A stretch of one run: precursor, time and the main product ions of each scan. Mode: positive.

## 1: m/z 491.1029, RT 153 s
86.0636 1
116.0276 1
119.0044 1
120.0352 4
136.0243 21
137.0278 2
183.0800 1
199.0322 2
217.0529 2
227.0170 2
229.0692 100
230.0717 11
231.0740 1
235.0562 11
236.0581 1
245.0370 12
246.0391 2
263.0410 8
328.0984 1
344.0516 5
374.0323 2

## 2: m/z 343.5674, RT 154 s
86.0621 4
112.0418 16
116.0238 3
120.0328 10
127.0357 11
140.0265 3
142.0412 31
155.0200 8
156.0327 17
157.0462 7
169.0415 23
183.0763 6
186.0608 13
197.0263 9
214.0453 38
215.0471 4
216.0484 4
217.0470 6
229.0644 100
230.0668 11
243.0380 4
311.0603 12

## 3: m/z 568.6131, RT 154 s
84.0472 4
86.0620 7
115.0404 5
129.0504 9
133.0074 4
183.0767 3
197.0516 3
198.0461 8
213.0024 8
214.0710 3
226.0296 23
227.0303 3
228.0793 3
230.0226 100
231.0242 12
242.0548 2
243.0396 2
329.0512 3
339.0687 9
340.0684 2
468.0598 6
469.0596 2

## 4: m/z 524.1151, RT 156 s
86.0585 23
116.0187 35
120.0266 9
136.0155 14
169.0590 89
170.0626 9
185.0840 22
197.0424 98
198.0442 12
211.0498 6
213.0666 26
215.0453 8
261.0108 6
263.0235 11
310.0774 40
311.0811 6
312.0554 100
313.0585 17
326.0701 7
381.1149 11
409.1017 33
410.1075 6

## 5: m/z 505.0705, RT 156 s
86.0565 7
118.9936 1
136.0126 21
137.0158 2
183.0648 2
229.0495 100
230.0081 4
230.0525 11
231.0550 1
249.0456 11
250.0492 2
277.0284 4

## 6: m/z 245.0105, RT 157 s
86.0548 1
98.0123 7
99.0117 1
103.0004 2
111.9736 1
120.0223 45
121.0251 4
125.0078 1
130.9854 1
132.0177 1
137.0028 1
147.0417 1
152.9909 4
153.9986 24
154.9989 1
172.0021 1
172.0274 2
197.0343 1
200.0114 1
217.0283 6
218.0319 1
245.0105 100

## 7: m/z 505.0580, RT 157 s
86.0543 9
115.0311 2
116.0141 2
118.9909 2
132.9950 2
136.0097 21
169.0525 2
183.0607 2
197.0330 2
198.0301 3
212.9831 3
215.0357 1
226.0094 8
229.0443 100
230.0031 28
230.0465 11
231.0075 2
249.0400 11
250.0429 2
277.0222 3
339.0397 3
468.0191 2

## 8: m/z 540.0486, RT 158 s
86.0544 21
98.0112 5
125.9931 5
141.0344 9
155.0423 17
167.0371 4
183.0247 9
183.0608 17
195.0173 8
200.0432 59
201.0380 7
211.0417 11
215.0352 100
216.0382 13
228.0248 17
294.0400 4
308.0480 11
316.0362 7
391.0471 5
409.0453 9
418.0405 5
537.0500 5

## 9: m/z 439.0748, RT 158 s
86.0533 42
98.0104 5
116.0129 27
120.0217 4
125.9911 5
127.0232 5
169.0508 3
183.0580 54
184.0586 5
185.0735 4
197.0306 4
211.0396 100
212.0415 9
213.0539 6
229.0409 50
230.0450 4
296.0896 3
324.0680 45
325.0709 8
326.0468 39
327.0506 6
439.0748 81

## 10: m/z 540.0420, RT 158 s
84.0036 4
86.0534 24
125.9909 5
141.0322 8
155.0421 13
167.0346 4
183.0229 7
183.0584 14
195.0177 5
200.0406 58
201.0259 8
211.0403 11
215.0325 100
216.0352 12
228.0213 16
294.0371 4
308.0456 10
316.0304 9
391.0403 5
409.0400 7
418.0338 7
537.0379 7

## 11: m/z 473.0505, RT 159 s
86.0546 2
120.0230 7
183.0613 2
217.0301 16
218.0333 2
229.0454 100
230.0476 12
231.0497 1
245.0120 11
246.0122 2
342.0182 1
376.0438 7
377.0465 1
473.0510 8

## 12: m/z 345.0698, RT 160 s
83.0233 3
86.0582 21
95.0167 3
110.0225 100
111.0249 6
116.0195 27
138.0052 7
165.9885 7
178.0561 31
183.0682 5
206.0379 4
211.0517 5
217.0555 6
223.0573 49
224.0586 5
229.0547 71
230.0563 7
234.0227 5
251.0405 85
252.0422 9
319.0704 4
324.0833 3

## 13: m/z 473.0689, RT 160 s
86.0581 2
116.0195 1
120.0275 8
183.0691 2
217.0383 17
218.0393 2
229.0539 100
230.0571 10
245.0215 11
246.0235 1
263.0234 1
342.0347 2
376.0587 6
377.0557 1
473.0685 7

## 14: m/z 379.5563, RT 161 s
84.0098 19
102.0134 41
118.0389 100
120.0324 31
143.0596 67
169.0320 14
169.0664 15
171.0451 45
183.0396 21
194.0464 13
199.0274 39
217.0469 75
227.0123 73
229.0263 37
229.0614 11
245.0311 83
246.0352 11
247.0323 11
268.0588 47
316.0378 13
326.0393 23
344.0450 74

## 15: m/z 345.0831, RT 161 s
86.0607 16
95.0204 5
110.0265 100
111.0283 6
116.0237 33
138.0089 6
165.9921 10
178.0607 26
183.0769 5
206.0459 7
211.0580 9
217.0652 6
223.0668 61
224.0669 8
229.0631 60
230.0645 6
233.0476 5
244.0329 7
251.0495 75
252.0502 10
255.0667 5
319.0838 5

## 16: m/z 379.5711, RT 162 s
84.0139 20
86.0630 12
102.0172 50
116.0319 11
118.0436 100
120.0370 40
141.0510 11
143.0657 44
171.0494 24
172.0526 11
183.0459 17
199.0344 21
217.0554 98
218.0565 13
227.0204 56
229.0336 25
229.0743 9
245.0396 62
268.0674 42
326.0524 19
344.0580 59
345.0598 10

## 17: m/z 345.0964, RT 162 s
86.0639 38
110.0310 100
111.0340 8
116.0269 31
122.0266 6
138.0134 18
165.9999 10
172.0053 5
178.0690 34
179.0701 7
183.0822 11
190.0639 9
217.0715 13
223.0742 64
224.0787 14
229.0706 98
230.0734 9
244.0482 9
251.0587 93
252.0615 9
255.0784 5
319.1016 7

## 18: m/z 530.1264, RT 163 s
86.0684 1
120.0409 7
127.0450 28
128.0472 2
155.0308 25
156.0346 2
183.0887 1
217.0638 2
229.0806 100
230.0837 12
245.0497 2
256.0617 1
274.0665 3
284.0470 3
302.0518 12
303.0537 2
376.1006 7
377.1056 2
399.0730 4
400.0779 1
512.1198 1
530.1271 17

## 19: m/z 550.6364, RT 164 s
86.0714 3
120.0460 5
127.0500 4
133.0225 5
136.0361 24
137.0397 3
155.0366 18
183.0967 8
213.0266 10
217.0715 13
230.0481 100
231.0510 12
235.0773 15
240.1031 3
245.0586 8
252.0622 4
263.0644 10
337.1283 12
360.0902 3
365.1148 17
366.1174 4
399.0889 4

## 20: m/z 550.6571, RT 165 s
86.0747 4
116.0410 4
120.0497 5
127.0549 6
133.0280 5
136.0417 32
155.0426 23
183.1042 11
213.0343 11
217.0803 15
230.0567 100
231.0589 11
235.0860 19
240.1126 4
245.0685 9
252.0716 4
263.0735 8
337.1400 14
360.1014 3
365.1288 18
366.1327 4
399.1041 4

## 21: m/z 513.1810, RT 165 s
84.0263 6
86.0779 4
101.0491 5
118.0611 3
120.0553 16
126.0290 5
167.0839 3
171.1135 29
195.0727 6
199.0669 5
199.1026 13
217.0884 13
227.0562 10
245.0632 100
246.0656 11
292.1063 5
342.1107 11
344.1115 8
427.1831 4
455.1714 13
472.1941 4
486.1724 4

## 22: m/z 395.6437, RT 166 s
86.0800 25
110.0536 20
116.0500 68
118.0460 17
119.0293 13
120.0587 55
127.0624 15
130.0446 24
136.0527 100
145.0513 42
155.0551 23
156.0558 13
184.0467 15
203.0494 14
217.0637 21
217.0935 46
227.0720 15
229.0573 28
229.1171 99
233.0865 36
237.0932 13
245.0868 27

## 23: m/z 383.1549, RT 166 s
86.0803 16
103.0353 6
109.0561 7
110.0494 10
114.0331 6
116.0507 100
120.0351 7
120.0584 14
134.0466 14
136.0647 14
155.0568 7
162.0593 6
171.1212 6
183.1201 6
204.1121 8
229.1165 8
238.0938 11
247.1093 6
255.1154 26
275.1018 14
299.0997 37
323.1141 7

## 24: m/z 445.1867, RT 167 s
86.0844 9
116.0533 6
119.0327 4
120.0638 12
127.0702 14
136.0571 100
137.0592 10
155.0605 19
217.1057 24
229.1249 64
230.1279 9
235.1133 60
236.1168 11
245.0976 20
263.1057 16
286.1394 15
337.1811 4
360.1478 5
383.1801 63
384.1819 9
399.1521 29
400.1544 5

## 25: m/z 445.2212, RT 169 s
86.0919 6
119.0421 6
120.0733 10
127.0795 13
136.0680 100
137.0704 8
155.0723 15
217.1215 21
218.1255 5
229.1428 52
230.1451 5
235.1313 61
236.1348 8
245.1148 20
246.1182 4
263.1254 17
286.1598 14
360.1743 5
383.2088 53
384.2117 10
399.1819 32
400.1844 6

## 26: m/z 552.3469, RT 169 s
86.0912 19
98.0539 4
116.0649 5
136.0675 6
155.0757 3
183.1407 20
211.1331 34
212.1353 5
217.1207 3
229.1423 100
230.1006 17
230.1450 12
235.1327 5
324.2120 25
325.2137 6
326.1972 3
342.2231 12
365.1991 4
439.2674 8
440.2749 5
550.7362 3
552.3464 76

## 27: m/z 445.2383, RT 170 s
86.0941 10
116.0682 3
119.0469 4
120.0786 11
127.0846 11
136.0731 100
137.0755 8
155.0785 16
217.1299 24
229.1518 53
230.1561 10
235.1408 53
236.1434 8
245.1254 17
246.1273 4
263.1349 19
286.1707 10
337.2187 4
383.2245 57
384.2255 8
399.1979 27
400.1984 8

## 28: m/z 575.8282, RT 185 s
86.0945 80
98.0956 45
116.0697 66
118.0853 49
120.0781 66
155.0806 47
163.0857 42
181.1018 40
183.1115 40
183.1493 52
197.1301 44
197.1653 78
225.1600 58
229.1214 76
229.1568 54
230.1111 67
245.1296 52
247.1431 54
252.1371 43
326.2044 46
342.1813 52
344.1825 100

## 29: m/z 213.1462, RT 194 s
82.0754 5
84.9611 7
86.0950 3
91.0511 5
101.0589 7
102.9700 5
117.0627 8
124.1086 5
127.0712 9
135.9775 8
144.0012 8
145.0549 5
155.1452 6
156.0746 8
162.0070 7
162.0611 8
189.0781 5
194.0982 5
195.0299 8
196.0730 7
207.0987 4
213.1432 100

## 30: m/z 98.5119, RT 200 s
78.0172 11
79.0194 8
87.0034 100
88.0018 7
90.9489 5
96.0095 92

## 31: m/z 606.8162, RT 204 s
127.0888 6
136.0744 45
137.0796 9
154.1207 8
155.0788 11
183.1467 9
213.0866 9
217.1308 9
227.1065 8
230.1139 100
231.1142 8
252.1369 6
337.2234 20
338.2259 6
344.1817 13
365.2210 40
366.2169 8
399.2009 10
472.2398 6
584.3392 6
594.3207 7
604.2990 6

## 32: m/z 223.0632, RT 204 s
86.0537 39
119.0471 54
141.9669 39
150.1094 41
151.0255 31
153.9558 31
159.9684 33
162.0098 26
179.0009 48
180.1078 22
182.9523 44
191.0036 31
196.9725 39
207.0365 63
209.0067 28
211.0188 44
223.0625 100

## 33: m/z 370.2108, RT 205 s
86.0955 9
132.0606 3
160.0514 4
178.0593 39
183.1493 23
184.1510 4
186.1035 3
188.0410 5
206.0568 24
207.0592 6
211.1444 12
212.1470 4
217.0695 3
229.1537 66
230.1571 6
242.1374 5
255.1241 3
273.1339 100
274.1357 12
301.1290 65
302.1305 13
350.1896 3

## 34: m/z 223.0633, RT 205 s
91.0520 100
138.0809 37
141.9590 73
143.9956 40
154.9395 42
159.9673 40
169.9591 37
178.9882 48
181.9770 46
187.0953 33
191.0436 33
192.1039 44
197.1210 65
198.1283 42
205.0406 23
210.0150 44
211.0070 52

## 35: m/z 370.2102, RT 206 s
86.0946 11
136.0759 5
178.0608 48
179.0532 5
183.1485 24
186.1002 4
188.0438 6
205.0743 5
206.0554 22
211.1424 11
212.1462 4
229.1545 77
229.9116 3
230.1593 11
255.1256 4
259.1446 4
273.1348 93
274.1326 9
300.1387 3
301.1289 100
302.1329 20
326.0774 4

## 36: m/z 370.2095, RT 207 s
86.0971 28
130.0608 8
132.1020 10
153.0677 7
155.0780 8
178.0589 52
179.0612 10
183.1465 23
188.0433 16
206.0522 41
212.1438 7
229.1537 58
238.0908 7
242.1686 7
253.0868 7
273.1346 100
274.1301 26
301.1303 97
302.1312 26
325.1787 7
341.6538 7
348.1010 10

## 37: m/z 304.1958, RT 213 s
120.0538 8
124.0561 8
135.0561 7
148.0847 17
165.0558 6
167.1063 7
170.0494 8
176.0808 15
188.0684 7
195.9911 7
205.0830 28
205.1564 8
237.0965 7
245.0733 6
248.1412 10
248.2086 6
261.1225 8
261.1510 15
264.9583 6
265.7768 6
280.8934 6
304.1976 100

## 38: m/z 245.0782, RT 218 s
81.0700 6
120.0801 12
124.0790 13
125.0831 7
130.0336 6
142.0821 6
144.0820 7
147.1115 6
148.0718 8
156.0825 8
185.1080 5
188.0250 7
191.0485 6
204.0183 6
211.0587 11
217.0931 9
217.1150 6
218.0175 11
223.9933 8
227.0937 8
241.0030 7
245.0785 100

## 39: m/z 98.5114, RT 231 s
87.0047 100
88.0218 9
96.0081 81

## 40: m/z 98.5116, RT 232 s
77.9898 6
87.0040 51
96.0091 100
97.0079 17

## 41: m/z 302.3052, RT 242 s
97.9891 6
102.0529 7
106.0831 28
109.0290 6
120.0813 7
137.1040 9
148.0666 6
176.1076 5
186.0910 6
192.8897 7
203.1007 7
208.0394 5
210.9657 7
225.0241 6
251.0628 7
253.8791 6
262.1342 5
262.8937 5
270.7610 8
280.1307 10
282.2442 10
302.3085 100

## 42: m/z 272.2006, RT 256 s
118.9937 9
131.0089 7
131.0661 5
146.0611 9
159.0656 11
172.0767 17
172.2131 6
174.0866 6
185.0788 8
186.0885 7
191.0770 5
221.0161 5
228.9229 6
242.9838 6
254.0964 7
254.2095 6
256.2643 6
260.0543 9
270.3366 15
272.2035 100

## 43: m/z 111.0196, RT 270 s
78.0008 7
78.9988 7
79.9947 5
87.0041 61
88.0036 41
88.0237 9
89.0040 6
91.0081 6
96.0096 61
97.0095 100
97.0278 19
97.1079 5
98.0052 27
98.9461 4
99.0113 16
101.9484 4
104.0898 6
106.0144 75
107.0109 12
109.0181 18

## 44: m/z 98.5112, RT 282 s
87.0015 22
88.0234 12
96.0077 100
97.0079 38

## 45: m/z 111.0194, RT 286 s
78.9988 16
83.0606 5
87.0051 32
88.0034 51
88.9958 7
92.0069 6
96.0098 35
97.0095 100
97.0262 15
98.0026 21
98.8576 5
101.9458 3
106.0148 97
107.0123 24
108.0145 6
109.0204 23
111.0176 13

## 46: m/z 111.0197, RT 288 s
79.0165 5
87.0042 26
88.0058 54
88.0216 13
88.0415 5
89.0019 23
96.0107 9
97.0089 100
97.0293 19
97.1181 3
98.0051 10
99.0126 6
99.9489 3
102.9552 3
105.0162 5
106.0127 75
106.1212 2
107.0122 21
109.0188 4

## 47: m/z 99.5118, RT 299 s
74.9386 24
82.9939 13
88.0031 82
96.0070 25
96.9936 33
97.0096 100
97.0267 65
98.0073 61

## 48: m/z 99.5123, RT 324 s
88.0032 100
88.0204 38
89.0002 24
97.0059 95
97.0258 43
98.0039 18

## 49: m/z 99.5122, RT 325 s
78.9985 11
88.0038 21
88.0260 13
92.9470 9
96.0085 10
97.0081 100
98.0053 20

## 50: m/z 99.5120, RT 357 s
88.0022 18
88.0215 8
97.0092 100
98.0018 5

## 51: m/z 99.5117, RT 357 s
76.9257 11
78.9967 14
88.0042 60
88.0213 18
96.0102 15
96.8683 14
97.0087 100
98.0063 31

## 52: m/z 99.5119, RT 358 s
74.9357 8
88.0043 17
88.0264 25
88.9966 9
89.0131 7
97.0088 100

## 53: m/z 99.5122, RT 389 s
74.9374 7
88.0053 32
88.9937 7
92.9329 6
97.0077 100
98.0076 15

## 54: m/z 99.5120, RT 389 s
79.0013 8
79.0163 6
87.9479 6
88.0028 17
88.9962 5
97.0089 100
98.0067 20

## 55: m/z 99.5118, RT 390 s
78.9945 4
87.9825 6
88.0036 35
92.9449 6
95.9983 7
97.0091 100
98.0081 12

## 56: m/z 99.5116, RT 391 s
83.9972 7
88.0011 30
88.0193 6
89.0016 6
97.0084 100
97.1269 6
97.9984 7
98.0097 8

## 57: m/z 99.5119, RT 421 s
88.0036 17
89.0018 9
93.0005 11
97.0086 100
98.0032 8

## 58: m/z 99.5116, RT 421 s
74.9366 7
78.9986 11
88.0023 27
97.0075 100
98.0065 51

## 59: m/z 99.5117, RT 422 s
74.9379 18
88.0084 22
89.0008 20
97.0096 100
98.0074 47

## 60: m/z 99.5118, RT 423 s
88.0035 24
89.0004 12
97.0095 100
98.0073 24

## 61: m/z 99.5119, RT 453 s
78.9980 16
88.0004 30
97.0077 100

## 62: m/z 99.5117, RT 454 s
74.9358 9
76.9293 11
79.0018 19
88.0051 32
89.0037 34
96.9813 11
97.0083 100
97.1105 19
98.0096 34

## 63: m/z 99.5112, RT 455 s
74.9395 5
88.0030 30
89.0027 7
92.9978 4
97.0095 100
98.0053 10

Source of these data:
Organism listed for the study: Escherichia coli
Acquired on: maXis 4G
Sample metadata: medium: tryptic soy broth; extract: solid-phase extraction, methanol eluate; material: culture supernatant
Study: AMG Bloom Attack
Tags: bacteria, cultures, bloom
Accession: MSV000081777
